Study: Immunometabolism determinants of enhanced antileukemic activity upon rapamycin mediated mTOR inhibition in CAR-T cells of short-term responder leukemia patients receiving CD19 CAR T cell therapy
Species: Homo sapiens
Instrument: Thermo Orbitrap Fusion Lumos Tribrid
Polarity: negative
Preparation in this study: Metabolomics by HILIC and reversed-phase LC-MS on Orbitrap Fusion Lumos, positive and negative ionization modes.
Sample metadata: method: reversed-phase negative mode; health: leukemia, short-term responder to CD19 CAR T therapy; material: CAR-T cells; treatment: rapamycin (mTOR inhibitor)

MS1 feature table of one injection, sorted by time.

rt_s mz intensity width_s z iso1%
554 285.9644 1.2e5 10 - -
554 335.9470 1.2e5 8 - -
554 267.0398 1.2e5 9 - -
554 257.0079 1.1e5 8 - -
554 308.9860 9.8e4 9 - -
554 207.0057 7.9e4 9 - -
554 293.9981 7.6e4 8 - -
555 235.0232 3.5e5 9 - -
555 345.9757 1.6e5 10 - -
555 231.0110 1.3e5 10 - -
556 363.9807 1.1e5 4 - -
556 318.9831 9.5e4 5 - -
556 303.0106 8.4e4 5 - -
556 309.0277 9.5e4 5 - -
557 160.8421 3.4e5 89 - -
557 257.8191 1.8e5 113 - -
557 164.8362 1.1e5 72 - -
558 162.8392 3.5e5 73 - -
558 255.8222 1.9e5 107 - -
558 142.9466 8.1e4 72 - -
560 197.9402 1.9e5 72 - -
560 230.9559 1.8e5 100 - -
561 196.9411 2.0e5 75 - -
561 199.9363 1.2e5 75 - -
561 154.9743 9.8e4 102 - -
562 178.9778 1.6e5 108 - -
562 152.9786 1.1e5 79 - -
563 188.9076 9.0e4 53 - -
564 170.9416 2.5e5 66 - -
564 342.0878 8.8e4 4 - -
564 172.8679 7.9e4 100 - -
565 114.9516 1.2e5 75 - -
566 248.9188 1.4e5 70 - -
569 334.9113 8.5e4 74 - -
571 258.9157 1.1e5 152 - -
572 172.9372 1.4e5 77 - -
572 206.1016 1.1e5 5 - -
573 145.0507 3.9e5 37 1 8
573 126.8810 8.2e4 108 - -
573 200.9332 1.4e5 74 - -
574 256.9551 1.0e5 99 - -
574 227.1038 1.3e5 4 - -
575 187.0613 1.6e5 23 1 10
577 189.0769 7.5e4 36 - -
579 205.8397 2.3e5 103 - -
579 207.8367 2.2e5 103 - -
579 209.8337 7.9e4 91 - -
581 387.0251 5.4e5 4 1 13
581 404.0155 1.2e5 4 1 19
581 376.9962 1.0e5 4 - -
584 228.1630 2.8e5 4 1 11
584 206.9726 2.6e5 131 - -
585 170.8709 1.1e5 103 - -
588 134.8653 9.6e4 227 - -
590 180.8997 1.2e5 135 - -
591 231.0875 1.3e5 39 1 12
593 171.0122 3.9e5 4 1 7
593 102.9488 1.0e5 165 - -
594 172.0980 9.0e4 6 - -
595 129.0557 1.5e5 104 - -
596 123.9464 8.5e4 157 - -
597 213.0767 8.8e4 72 - -
598 146.9386 4.5e5 169 - -
599 243.0873 1.1e5 37 - -
602 201.0768 3.0e5 14 - -
604 134.0611 1.1e5 4 - -
605 203.0924 1.7e5 6 - -
605 188.0929 7.7e4 4 - -
605 338.0897 7.5e4 5 - -
606 353.1452 1.0e5 5 - -
607 230.1017 1.0e5 4 - -
608 181.0483 7.9e4 9 - -
608 159.0663 6.8e5 15 1 8
611 121.0295 2.0e5 22 1 14
616 215.8684 3.0e5 112 - -
616 365.8852 7.8e4 136 - -
617 267.8478 7.8e4 143 - -
618 217.8655 2.2e5 112 - -
618 229.8743 1.3e5 164 - -
619 236.9290 1.4e5 170 - -
619 225.0076 8.8e4 5 - -
620 203.0924 1.3e5 8 - -
621 125.8732 8.5e4 106 - -
622 307.8561 1.1e5 118 - -
622 287.1136 7.5e4 103 - -
623 352.8536 1.6e5 130 - -
623 275.8795 8.4e4 151 - -
623 225.8974 3.2e5 144 - -
624 227.8944 1.1e5 144 - -
625 221.8425 1.0e5 166 - -
626 417.0361 1.1e5 4 - -
627 276.0681 9.4e4 4 - -
627 208.0808 2.8e5 4 1 10
628 162.9825 1.4e5 96 - -
628 186.1136 5.8e5 4 1 9
628 257.9135 1.2e5 169 - -
629 215.0924 4.4e5 17 1 13
629 195.0662 7.5e4 21 - -
630 303.9136 9.7e4 148 - -
631 247.1186 1.6e5 5 - -
632 326.9034 9.2e4 157 - -
632 420.8413 8.4e4 137 - -
632 265.8508 1.1e5 167 - -
633 131.0714 2.1e5 27 - -
633 233.9308 2.0e5 176 - -
635 217.1081 2.2e5 6 1 10
635 371.9008 1.2e5 170 - -
635 231.1238 8.6e4 8 - -
637 209.9268 1.1e5 173 - -
637 145.9308 5.6e5 176 - -
637 239.9030 3.0e5 183 - -
639 188.9979 3.0e5 219 - -
639 394.8906 8.9e4 161 - -
640 193.0699 5.9e5 5 1 9
642 202.1084 9.5e4 8 - -
644 189.0769 1.8e5 9 - -
644 269.1161 4.1e5 5 1 14
644 273.0533 1.4e5 4 - -
644 251.1056 1.0e5 5 - -
644 291.0982 9.3e4 4 - -
645 271.1186 1.6e5 72 - -
647 225.0076 8.2e4 4 - -
648 213.9638 2.2e5 5 - -
649 207.0856 2.4e5 4 - -
650 158.9786 2.6e5 244 1 16
650 273.0979 2.0e5 10 - -
650 285.9084 1.8e5 167 - -
650 242.9435 1.5e5 198 - -
650 211.0975 1.5e5 9 - -
651 241.1081 1.7e5 75 - -
651 219.8455 1.6e5 168 - -
651 129.9758 7.8e4 151 - -
652 245.1030 1.8e5 8 - -
653 215.1288 1.2e5 13 - -
653 130.9926 3.8e5 86 - -
655 179.0350 1.8e5 9 - -
655 216.1240 5.4e5 6 1 13
657 229.1081 4.2e5 5 1 11
657 313.1294 9.8e4 43 - -
657 175.0796 8.4e4 36 - -
657 239.0537 2.1e5 7 - -
657 333.1556 1.5e5 37 - -
657 329.1229 9.3e4 7 - -
657 270.9912 7.8e4 6 - -
658 200.1292 2.7e5 5 - -
658 261.0356 1.8e5 7 - -
658 315.9888 1.4e5 7 - -
660 231.1238 2.7e5 5 1 15
660 157.0871 1.1e5 12 - -
661 163.0401 1.1e5 7 - -
662 193.0506 9.7e4 14 - -
664 199.0976 3.1e5 10 - -
664 183.1026 9.9e4 7 - -
664 343.1011 1.5e5 4 - -
664 275.1134 1.0e5 6 - -
664 103.0401 1.0e5 5 - -
665 343.1398 5.5e5 7 1 18
665 255.1237 1.2e5 49 - -
665 219.1058 9.5e4 42 - -
665 158.9875 7.5e4 82 - -
666 173.0819 5.6e5 7 1 10
666 207.0079 1.2e5 70 - -
666 295.1187 7.5e4 5 - -
667 391.1974 1.3e5 112 - -
667 360.2392 1.0e5 5 - -
667 390.2133 8.4e4 5 - -
668 317.1607 1.6e5 70 - -
668 225.1133 7.6e4 46 - -
669 285.1342 1.2e5 70 - -
669 317.1971 7.8e4 19 - -
670 125.0972 2.7e5 5 - -
670 277.0668 1.2e5 4 - -
670 209.0795 6.8e5 5 1 8
670 297.1344 3.9e5 10 1 15
670 332.0202 1.2e5 5 - -
670 253.1081 9.7e4 10 - -
671 233.1215 1.5e5 39 - -
671 256.1554 1.4e5 5 - -
671 407.1925 1.3e5 29 - -
671 249.0189 9.2e4 94 - -
671 287.1500 8.2e4 70 - -
671 478.2657 7.7e4 3 - -
671 144.0455 8.2e4 8 - -
672 309.9634 3.9e5 5 1 13
672 247.9631 1.3e5 6 - -
672 359.9456 1.2e5 4 - -
672 169.0871 1.0e5 43 - -
672 359.1347 9.1e4 5 - -
672 349.9169 8.0e4 5 - -
673 299.9346 1.9e5 5 - -
673 258.1710 1.1e5 4 - -
673 317.1243 9.1e4 7 - -
673 301.9317 7.7e4 4 - -
675 255.0874 2.2e5 7 - -
675 197.0819 1.3e5 28 - -
675 269.1029 1.3e5 8 - -
675 229.1081 3.7e5 7 - -
676 207.0121 1.5e5 5 - -
676 231.1238 1.4e5 8 - -
676 361.1506 1.0e5 15 - -
